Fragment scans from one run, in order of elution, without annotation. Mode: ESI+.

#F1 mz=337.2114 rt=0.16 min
279.090  50
216.944  22
59.061  999

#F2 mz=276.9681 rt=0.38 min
259.116  78
258.957  999
217.078  54
216.997  232
135.006  204
64.979  129

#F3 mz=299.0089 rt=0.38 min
299.009  765
243.059  36
217.127  29
217.101  144
217.081  154
217.005  127
186.993  83
135.002  999
130.941  67
104.991  36

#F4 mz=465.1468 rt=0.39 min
465.144  156
301.141  999
258.958  26
229.088  20
186.996  147
104.991  58

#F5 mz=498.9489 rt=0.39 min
498.951  999
439.225  24
416.946  83
335.128  77
269.009  41
268.994  29
263.025  15
262.980  475
259.118  14
258.958  29
244.935  11
231.098  14
186.992  26
180.976  18
104.993  79

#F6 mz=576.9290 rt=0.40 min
576.927  999
575.101  7
494.979  8
494.922  9
427.005  8
344.984  26
341.133  9
341.044  7
340.962  111
259.111  7
258.958  334
258.140  9
214.968  14
104.992  51
64.978  8

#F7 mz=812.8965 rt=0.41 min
812.900  442
752.972  41
734.907  28
577.197  21
576.934  999
508.981  23
495.005  38
344.980  25
340.959  79
262.984  26
258.957  202

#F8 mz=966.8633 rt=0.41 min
966.874  414
948.910  42
907.123  25
907.003  45
906.921  61
906.881  127
846.917  24
730.941  147
730.895  999
687.012  43
648.918  21
494.981  82
413.030  33
412.938  33
258.960  222

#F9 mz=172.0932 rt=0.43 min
172.094  999
114.086  65
109.105  21
59.062  289

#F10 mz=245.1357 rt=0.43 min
245.137  999
227.187  141
227.167  20
227.109  15
227.074  61
209.176  68
199.113  38
185.086  28
175.118  9
164.148  61
147.042  61
132.137  8
104.992  28
81.071  12
65.040  5

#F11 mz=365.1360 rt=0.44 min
365.137  999
348.223  18
324.079  44
305.083  6
287.152  11
283.156  11
283.131  75
283.099  5
283.071  43
203.057  28
201.090  18
186.995  226
185.042  26
104.993  100
89.115  6
88.113  92
59.064  35

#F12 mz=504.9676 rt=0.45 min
504.962  365
443.127  36
423.000  87
422.966  552
345.153  31
341.166  94
340.963  47
301.135  59
269.142  56
268.997  999
258.955  82
229.134  26
227.061  38
187.049  23
186.994  543
104.995  263

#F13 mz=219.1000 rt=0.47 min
219.102  999
204.083  35
203.145  136
203.080  47
202.126  35
201.092  381
188.131  34
183.077  45
177.097  64
161.097  42
161.055  42
159.112  94
159.032  184
158.999  171
147.040  50
133.068  38
131.085  85
128.063  66
121.099  64
99.043  54
98.975  535
56.970  37

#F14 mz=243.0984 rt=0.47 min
243.101  999
225.149  41
225.136  165
201.089  117
183.108  37
145.071  99
119.088  30

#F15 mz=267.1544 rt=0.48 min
249.189  749
249.161  999
232.147  964
207.098  455
164.950  813
151.118  389
149.018  193
121.067  696
83.052  288
77.040  278
69.037  263

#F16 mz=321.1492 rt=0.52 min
321.150  999
303.134  234
279.134  57
275.169  19
261.118  166
203.110  32
203.086  32
203.072  203
175.078  136
161.063  58
147.045  203
145.063  55
129.070  52
119.052  12
88.120  43

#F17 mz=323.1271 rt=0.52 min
323.128  999
305.153  336
304.912  83
262.971  13
203.085  45
203.074  132
187.068  54
169.059  62
147.046  178
145.070  38
119.046  26
91.057  8

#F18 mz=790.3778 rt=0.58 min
790.381  292
404.207  542
387.179  999
267.123  80
121.065  23
105.070  47

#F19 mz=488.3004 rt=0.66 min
488.297  999
471.265  21
453.377  16
415.218  25
119.088  21
102.129  67
101.113  28
100.115  15
74.098  140

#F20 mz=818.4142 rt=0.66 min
818.404  190
747.777  27
438.202  25
432.236  524
415.209  999
404.203  165
387.175  228
295.111  37
281.132  42
135.084  46
119.087  104

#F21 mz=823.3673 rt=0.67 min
823.365  406
437.193  999
409.162  272

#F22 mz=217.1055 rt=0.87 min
217.105  999
180.980  85
158.080  79
158.018  171
157.017  131
142.083  25
116.948  45
98.974  432
97.993  83
54.989  31

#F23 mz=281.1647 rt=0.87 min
281.166  659
248.979  71
207.095  295
205.085  91
179.012  30
151.029  985
150.027  999
149.025  510
123.035  25
122.034  25
121.029  33
98.977  22
95.039  22

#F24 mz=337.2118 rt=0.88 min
279.091  95
256.965  25
216.947  35
59.063  999

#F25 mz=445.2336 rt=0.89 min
445.232  999
429.075  94
59.063  214

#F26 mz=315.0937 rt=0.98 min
299.120  210
298.259  405
298.210  180
297.165  240
281.047  626
280.240  349
256.969  348
256.124  167
248.998  219
242.195  189
223.062  999
207.035  975
194.963  473
191.010  192
187.119  285
150.023  191
149.023  244
98.977  164
92.061  183
91.054  315
88.110  179
59.062  314

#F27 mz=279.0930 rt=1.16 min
279.094  22
205.086  114
149.024  999
121.028  41

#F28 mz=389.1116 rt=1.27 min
389.107  242
372.311  26
372.232  25
371.100  93
355.066  115
297.081  445
281.050  866
266.999  94
265.019  76
248.989  43
225.044  58
223.063  999
209.012  31
207.032  984
190.998  90
167.054  69
149.044  262
133.013  31
88.113  25
73.048  22

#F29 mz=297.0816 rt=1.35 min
297.085  147
281.052  826
280.201  24
280.163  421
265.019  175
248.987  200
207.031  48
206.088  232
205.087  90
150.026  937
149.023  999
122.034  37
121.029  42
73.050  22

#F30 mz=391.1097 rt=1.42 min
391.106  129
357.065  44
299.080  168
297.082  46
283.050  313
282.051  76
281.050  72
279.157  71
268.994  28
267.014  25
225.062  293
224.064  59
223.063  168
209.030  299
208.033  76
207.032  161
167.033  120
151.043  58
150.044  32
149.023  999
71.086  24
57.072  21

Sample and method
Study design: Aedes albopictus were reared under short-day (diapause-inducing) or long-day (diapause-averting) photoperiod. Eggs were snap-frozen 11 days after oviposition. The study compares metabolomic and lipidomic profiles of diapausing and non-diapausing eggs.
Sample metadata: material: lipid standards; method: QTOF positive mode; run type: standard
Title: Metabolomics Workbench ST000722 - GNPS - Metabolomics of Diapause in Aedes albopictus
MassIVE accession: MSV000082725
